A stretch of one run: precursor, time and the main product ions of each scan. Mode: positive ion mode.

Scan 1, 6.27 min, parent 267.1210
m/z 240.138 1106; 267.121 9999

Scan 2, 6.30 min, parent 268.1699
m/z 240.139 417; 268.170 9999

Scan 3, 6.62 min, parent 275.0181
m/z 132.101 213; 196.101 1933; 259.995 5244; 261.993 3852; 275.018 9999

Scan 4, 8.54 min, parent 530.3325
m/z 100.111 540; 137.060 1583; 236.150 3654; 512.322 1628; 530.333 9999

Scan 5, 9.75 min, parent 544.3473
m/z 100.111 500; 137.059 1198; 236.150 2876; 512.322 2215; 544.348 9999

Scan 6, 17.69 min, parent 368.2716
m/z 81.069 1089; 102.091 2259; 114.090 451; 368.272 9999

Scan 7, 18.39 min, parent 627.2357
m/z 95.085 494; 567.217 2423; 625.448 895; 627.236 9999

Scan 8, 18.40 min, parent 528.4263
m/z 83.085 353; 100.111 1058; 236.150 1754; 528.426 9999

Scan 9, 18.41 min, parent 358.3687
m/z 85.101 936; 104.968 9999; 358.369 6528

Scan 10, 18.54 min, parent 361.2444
m/z 85.101 175; 91.055 157; 104.967 3488; 122.978 1332; 361.244 9999

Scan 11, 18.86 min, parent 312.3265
m/z 74.060 295; 88.075 1221; 312.327 9999

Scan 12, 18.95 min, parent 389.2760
m/z 85.101 148; 104.968 2463; 122.979 1061; 389.276 9999

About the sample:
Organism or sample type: Dictyota pulchella
Acquired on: impact II
Preparation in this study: Organic extracts (MeOH; BuOH and EtOAc fractions of Dichothrix) analyzed by LC-MS/MS on a Bruker impact II.
Data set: Sea Urchin Feeding studies
Keywords: cyanobacteria, algae, sea urchin, molassamide, dictyol B
Accession: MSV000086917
